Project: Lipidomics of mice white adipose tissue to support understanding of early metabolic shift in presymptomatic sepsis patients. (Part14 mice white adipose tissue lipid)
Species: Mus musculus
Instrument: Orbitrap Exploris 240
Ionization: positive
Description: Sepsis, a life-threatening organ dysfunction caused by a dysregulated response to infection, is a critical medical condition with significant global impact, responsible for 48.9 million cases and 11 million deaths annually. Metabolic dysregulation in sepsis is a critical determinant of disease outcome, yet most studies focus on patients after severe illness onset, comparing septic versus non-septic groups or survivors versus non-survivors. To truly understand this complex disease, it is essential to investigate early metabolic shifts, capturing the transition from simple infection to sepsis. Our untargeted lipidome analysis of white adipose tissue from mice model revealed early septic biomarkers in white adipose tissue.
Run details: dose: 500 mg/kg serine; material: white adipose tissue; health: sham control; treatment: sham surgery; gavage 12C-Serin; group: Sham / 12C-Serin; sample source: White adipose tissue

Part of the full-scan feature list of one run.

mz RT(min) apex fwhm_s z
453.167 0.75 1.9e7 5 1
437.193 0.75 1.9e7 5 1
295.117 0.75 1.3e7 4 1
397.201 0.75 1.0e7 4 1
502.316 0.75 8.1e6 4 1
516.332 0.75 6.4e6 3 -
446.253 0.75 6.3e6 3 -
867.371 0.75 5.4e6 3 -
473.264 0.75 4.0e6 3 -
299.121 0.75 2.2e6 3 -
325.027 0.75 2.1e6 3 -
474.285 0.76 6.0e7 5 1
223.064 0.77 2.5e6 4 -
250.119 0.78 9.8e6 3 -
514.297 0.78 2.3e6 5 1
390.219 0.83 2.0e6 3 1
245.111 0.87 3.9e6 3 1
470.290 0.88 2.7e6 3 1
223.064 0.89 3.7e6 4 -
506.267 0.90 2.1e6 3 1
223.064 1.08 1.7e7 4 -
389.112 1.08 1.2e7 3 1
371.101 1.08 7.5e6 3 1
411.094 1.08 5.7e6 3 1
427.068 1.08 3.6e6 4 1
281.051 1.08 3.2e6 3 -
299.078 1.08 3.1e6 3 1
297.082 1.09 2.4e7 3 -
299.062 1.09 1.0e7 3 1
434.170 1.09 5.1e6 4 1
298.082 1.09 5.0e6 3 -
225.043 1.09 2.9e6 4 -
224.062 1.09 2.1e6 4 1
284.331 1.30 2.2e6 3 1
330.337 1.31 4.2e6 4 1
463.130 1.43 1.1e8 4 1
371.101 1.43 5.6e7 4 1
297.082 1.43 4.7e7 4 -
223.064 1.43 3.9e7 4 -
445.120 1.43 3.8e7 4 1
508.188 1.43 2.2e7 4 1
480.157 1.43 2.0e7 4 1
299.062 1.43 2.0e7 4 -
529.399 1.43 1.8e7 4 1
485.112 1.43 1.1e7 4 1
501.086 1.43 9.5e6 4 1
298.082 1.43 9.2e6 4 -
355.070 1.43 7.8e6 4 1
299.078 1.43 5.7e6 4 1
225.043 1.43 5.2e6 4 -
281.051 1.43 5.1e6 4 1
224.062 1.43 5.0e6 4 1
522.204 1.43 4.6e6 4 1
225.060 1.43 4.1e6 4 -
300.061 1.43 3.7e6 4 -
202.078 1.43 3.4e6 5 1
467.125 1.43 2.6e6 4 1
301.058 1.43 2.5e6 3 1
429.089 1.43 2.1e6 4 1
604.363 1.45 6.0e6 4 1
531.274 1.45 3.0e6 4 1
256.300 1.45 1.9e6 4 1
464.358 1.53 2.7e6 4 1
654.332 1.60 2.4e6 4 1
382.368 1.84 2.8e6 5 1
358.368 1.85 5.2e6 4 1
559.131 2.02 8.2e6 4 1
554.176 2.03 2.9e8 5 1
371.101 2.03 2.6e8 4 1
537.149 2.03 7.0e7 5 1
519.138 2.03 2.3e7 5 1
355.070 2.03 2.2e7 4 1
223.064 2.03 1.1e7 4 -
575.105 2.03 1.1e7 4 1
596.223 2.03 8.8e6 5 1
225.043 2.03 4.4e6 4 -
445.120 2.03 4.3e6 5 1
298.347 2.03 3.7e6 5 1
297.082 2.03 3.5e6 5 1
299.062 2.03 3.5e6 4 -
375.094 2.03 3.3e6 5 -
315.093 2.03 3.2e6 4 1
281.052 2.03 2.0e6 4 -
582.207 2.04 6.5e7 4 1
202.078 2.04 1.8e7 3 -
203.086 2.04 3.5e6 4 -
568.191 2.04 3.0e6 4 1
284.331 2.08 7.8e6 4 1
714.606 2.16 2.6e6 2 1
742.637 2.16 1.8e6 3 1
686.574 2.19 1.4e7 5 1
353.266 2.19 8.6e6 3 1
745.514 2.19 7.2e6 4 1
415.237 2.19 4.5e6 5 1
515.396 2.19 3.2e6 3 2
685.578 2.19 3.2e6 5 -
714.473 2.19 1.9e6 5 1
691.530 2.21 1.5e7 6 1
707.503 2.21 3.6e6 5 1
690.533 2.21 3.5e6 5 -
713.512 2.21 2.5e6 3 1
313.274 2.21 1.9e6 4 1
440.410 2.26 1.1e8 5 1
371.101 2.26 1.7e7 4 1
355.070 2.26 2.6e6 4 1
228.196 2.26 2.1e6 4 1
429.089 2.45 2.6e6 4 1
431.384 2.47 1.8e6 4 1
405.245 2.55 5.3e6 4 -
406.251 2.55 4.3e6 4 1
642.210 2.94 2.0e6 6 1
202.078 2.95 2.6e7 3 -
355.070 2.95 8.5e6 5 1
224.062 2.95 5.4e6 5 -
389.112 2.95 5.3e6 5 1
203.086 2.95 4.8e6 5 -
225.060 2.95 4.3e6 5 -
634.152 2.95 3.0e6 5 1
628.195 2.96 6.4e8 5 1
371.101 2.96 6.2e7 5 1
656.226 2.96 4.4e7 5 1
223.064 2.96 4.0e7 5 -
611.168 2.96 3.2e7 5 1
445.120 2.96 1.9e7 5 1
593.158 2.96 1.8e7 5 1
649.124 2.96 8.6e6 5 1
670.242 2.96 8.0e6 5 1
633.150 2.96 4.3e6 5 -
225.043 2.96 3.0e6 5 -
241.074 2.96 3.0e6 4 -
299.062 2.96 2.1e6 5 -
684.258 2.97 3.1e6 5 1
747.592 3.06 4.7e6 3 1
381.298 3.18 2.7e7 3 1
747.592 3.18 1.6e7 5 1
742.637 3.18 1.3e7 5 1
801.576 3.18 7.8e6 3 1
557.443 3.18 5.2e6 3 2
739.606 3.18 4.9e6 3 1
443.268 3.18 4.0e6 5 1
763.566 3.18 3.8e6 5 1
746.595 3.18 3.5e6 5 -
741.640 3.18 2.6e6 5 -
769.574 3.18 2.6e6 5 1
770.535 3.18 2.5e6 4 1
736.597 3.18 2.4e6 3 2
341.305 3.19 2.4e6 3 1
359.316 3.19 2.4e6 4 1
614.143 3.22 4.2e6 4 1
445.120 3.25 2.7e7 3 1
522.204 3.25 2.1e7 4 1
550.235 3.25 2.1e6 4 1
468.441 3.29 5.9e7 4 1
554.176 3.29 4.5e6 4 1
519.139 3.29 3.1e6 4 1
371.101 3.45 6.4e6 4 1
478.178 3.45 5.3e6 4 1
723.588 3.46 5.0e6 4 1
362.298 3.46 4.4e6 4 2
538.145 3.47 1.9e6 4 1
630.172 3.49 4.0e6 4 1
538.145 3.60 3.3e7 3 1
521.118 3.60 2.8e7 3 1
368.425 3.60 6.1e6 5 1
566.176 3.61 3.9e6 3 1
723.588 3.64 4.7e6 4 1
362.298 3.64 2.4e6 4 2
532.391 3.72 1.2e7 5 1
459.302 3.72 3.8e6 4 1
476.329 3.72 3.6e6 4 1
504.360 3.72 2.6e6 3 1
540.426 3.73 1.3e7 4 1
716.229 3.76 1.9e6 5 1
702.214 3.77 1.0e9 5 1
730.245 3.77 3.0e7 5 -
202.078 3.77 2.3e7 3 1
731.246 3.77 2.3e7 5 1
758.276 3.77 1.7e7 4 1
445.120 3.77 1.5e7 4 1
667.177 3.77 1.5e7 5 1
371.101 3.77 1.1e7 4 1
744.262 3.77 1.1e7 4 1
685.187 3.77 1.0e7 5 -
723.142 3.77 9.6e6 5 1
686.188 3.77 9.0e6 4 1
315.093 3.77 6.2e6 4 -
703.150 3.77 4.8e6 3 -
223.064 3.77 4.5e6 5 -
203.086 3.77 4.3e6 3 -
297.082 3.77 4.3e6 3 1
355.070 3.77 4.2e6 4 1
463.130 3.77 3.4e6 5 1
299.062 3.77 3.0e6 4 -
429.089 3.78 4.2e6 3 1
707.169 3.78 4.1e6 5 1
359.029 3.78 2.5e6 3 -
671.174 3.78 1.9e6 5 -
593.158 3.79 6.0e6 5 1
628.195 3.82 4.0e6 6 1
338.342 3.96 5.5e6 4 1
675.676 3.96 2.3e6 3 1
340.394 3.97 2.1e6 5 1
688.162 3.98 3.3e6 5 1
410.318 4.01 6.0e6 4 1
667.177 4.15 3.3e6 4 1
596.223 4.18 6.8e7 4 1
519.139 4.18 1.0e7 4 1
503.887 4.18 3.6e6 5 2
624.255 4.18 1.8e6 5 1
762.180 4.39 1.0e7 7 1
552.197 4.49 1.5e7 5 1
371.101 4.49 3.2e6 5 1
424.333 4.52 2.6e6 5 1
801.552 4.54 9.0e6 5 1
829.584 4.54 3.3e6 5 1
822.482 4.55 5.8e6 5 1
751.619 4.56 2.0e6 5 1
376.313 4.57 2.1e6 5 2
595.137 4.59 3.0e6 5 1
612.163 4.60 5.6e7 5 1
554.442 4.62 4.0e6 4 1
552.197 4.75 9.1e6 4 1
445.120 4.77 3.3e6 6 1
778.325 4.79 2.6e6 6 -
776.232 4.80 8.1e8 5 1
832.295 4.80 1.7e7 5 1
818.281 4.80 8.4e6 6 1
797.161 4.80 8.3e6 6 1
203.086 4.80 4.7e6 4 -
781.187 4.80 3.6e6 5 1
371.101 4.80 3.4e6 5 1
355.070 4.80 3.1e6 7 -
299.062 4.80 2.6e6 6 -
202.078 4.81 1.9e7 5 1
741.195 4.81 1.2e7 5 1
359.028 4.81 2.1e6 4 -
804.264 4.82 3.9e7 6 1
790.248 4.82 2.0e6 5 -
726.530 4.86 1.1e7 5 1
670.468 4.86 8.0e6 5 1
552.197 4.88 3.5e6 5 -
751.619 4.88 2.2e6 5 1
762.180 4.96 2.0e7 5 1
568.457 5.04 5.3e6 5 1
790.211 5.33 3.7e6 6 1
762.180 5.34 1.4e7 5 1
670.242 5.46 7.7e7 5 1
698.274 5.46 3.2e6 5 1
593.158 5.46 2.5e6 5 1
762.180 5.59 2.9e6 5 1
686.182 5.80 3.4e7 6 1
742.245 5.80 4.3e6 5 1
912.197 5.89 2.8e6 7 1
626.216 5.92 2.2e7 5 1
762.180 6.02 2.7e6 6 1
702.214 6.15 3.4e6 5 1
817.213 6.19 2.9e6 7 -
878.283 6.20 2.0e7 7 1
909.312 6.20 6.2e6 6 -
873.179 6.20 4.2e6 6 1
851.336 6.20 2.3e6 7 -
850.251 6.21 5.6e8 6 1
202.078 6.21 1.4e7 5 1
892.299 6.21 7.1e6 6 1
815.213 6.21 4.8e6 6 -
851.144 6.21 3.1e6 6 1
203.086 6.21 2.6e6 5 -
818.213 6.22 2.5e6 4 1
355.070 6.22 2.4e6 7 1
906.314 6.23 1.6e7 6 1
871.180 6.23 5.2e6 7 1
816.214 6.23 4.4e6 5 -
299.062 6.23 2.3e6 6 -
883.279 6.23 1.8e6 6 -
910.311 6.24 2.8e6 7 1
877.262 6.24 1.8e6 7 -
626.216 6.31 5.6e6 6 1
702.214 6.36 1.2e7 6 1
730.245 6.36 4.2e6 6 1
685.187 6.36 3.3e6 6 1
595.137 6.36 2.9e6 6 1
836.199 6.40 2.1e6 6 1
698.499 6.41 6.1e6 6 1
754.562 6.43 7.7e6 6 1
782.569 6.43 5.0e6 9 1
626.216 6.55 3.3e6 10 1
730.245 6.59 1.3e7 8 -
732.244 6.59 6.6e6 7 -
702.214 6.61 5.4e7 6 1
595.137 6.61 1.0e7 6 1
723.143 6.61 6.0e6 7 1
744.260 6.61 5.8e6 8 1
667.177 6.61 5.3e6 6 1
685.187 6.61 2.8e6 6 -
686.187 6.61 2.1e6 6 -
731.246 6.62 8.7e6 8 -
707.169 6.62 6.4e6 6 1
733.243 6.62 3.0e6 7 1
759.588 6.69 4.0e6 7 1
369.352 6.74 2.7e6 7 1
703.575 6.79 3.9e6 9 1
738.647 7.09 4.5e6 9 1
772.292 7.22 2.3e6 7 1
744.260 7.23 6.0e7 7 1
536.165 7.28 9.7e6 7 1
782.569 7.43 5.4e6 9 1
760.201 7.58 1.6e7 7 1
816.263 7.58 2.2e6 7 1
852.230 7.60 7.1e6 7 1
908.293 7.60 2.0e6 8 1
880.262 7.61 3.7e6 8 1
808.585 7.63 1.9e6 13 -
776.232 7.72 1.2e7 7 1
741.195 7.73 7.2e6 7 1
804.264 7.73 4.3e6 8 1
758.569 7.74 5.7e7 9 1
700.234 7.89 1.7e7 8 1
784.585 7.94 1.5e7 15 1
430.380 7.94 1.1e7 9 1
429.373 7.94 8.7e6 9 -
889.232 8.11 2.1e6 6 -
924.270 8.12 3.8e8 8 1
952.301 8.12 2.1e7 7 1
202.078 8.12 8.8e6 8 1
851.252 8.12 3.8e6 10 -
925.393 8.12 2.3e6 8 1
203.086 8.12 1.9e6 8 -
980.333 8.13 1.5e7 8 1
966.317 8.13 4.7e6 8 1
945.199 8.13 3.2e6 8 1
925.149 8.13 2.4e6 8 1
926.171 8.13 2.2e6 6 1
355.070 8.13 2.2e6 6 1
925.173 8.13 2.2e6 7 -
743.175 8.13 2.0e6 8 -
890.233 8.14 2.4e6 6 1
850.251 8.15 4.9e6 9 -
766.538 8.21 2.2e6 10 1
880.262 8.24 4.7e6 8 1
909.294 8.24 4.1e6 9 1
852.230 8.25 8.9e6 8 1
908.293 8.25 4.5e6 10 -
894.278 8.25 2.5e6 7 1
753.613 8.27 4.6e7 9 1
752.607 8.27 2.9e6 9 -
716.523 8.31 4.9e6 9 1
606.509 8.53 2.4e6 9 1
742.538 8.58 4.7e6 10 1
632.525 9.03 1.5e7 8 1
637.480 9.04 6.1e6 7 1
660.556 9.04 4.3e6 7 1
653.454 9.04 4.1e6 7 1
674.572 9.04 1.8e6 8 1
724.528 9.08 2.3e6 9 1
734.569 9.32 4.0e6 12 1
818.279 9.61 4.2e7 9 1
610.184 9.65 9.6e6 8 1
894.186 9.65 5.0e6 10 1
760.585 9.66 7.0e6 12 1
834.220 9.93 6.8e6 9 1
810.601 9.93 5.0e6 11 1
922.218 9.93 3.3e6 9 1
786.601 9.93 2.2e6 14 1
894.187 9.94 1.4e7 9 1
582.509 10.06 2.3e6 9 1
984.237 10.27 3.4e6 10 1
786.601 10.33 5.0e7 12 1
629.454 10.38 6.4e6 9 1
613.480 10.39 9.5e6 9 1
1044.203 10.39 3.1e6 10 1
608.525 10.40 2.0e7 9 1
636.556 10.40 3.3e6 9 1
650.572 10.40 2.2e6 9 1
774.253 10.50 1.1e7 9 1
817.193 10.53 3.0e6 10 1
862.251 10.55 4.4e6 9 1
834.220 10.56 3.4e7 10 1
855.149 10.56 1.9e6 8 1
1054.351 10.59 8.2e6 10 1
998.289 10.62 2.1e8 10 1
1026.320 10.62 8.9e6 10 1
202.078 10.62 7.6e6 10 -
1056.351 10.62 7.1e6 10 1
1020.219 10.62 1.8e6 10 -
1040.334 10.63 2.8e6 10 1
764.574 10.65 3.9e6 9 1
736.543 10.66 7.1e7 10 1
768.554 10.66 3.9e6 10 1
1398.989 10.66 2.8e6 7 1
663.454 10.67 2.0e7 9 1
680.480 10.67 1.4e7 9 1
722.528 10.67 7.6e6 9 1
701.410 10.67 2.8e6 9 1
708.512 10.69 1.5e7 9 1
685.436 10.69 3.9e6 9 1
750.559 10.69 2.2e6 10 1
984.237 10.83 2.5e6 12 1
834.220 11.01 2.6e6 10 1
608.525 11.03 3.8e6 9 1
657.473 11.03 2.9e6 10 1
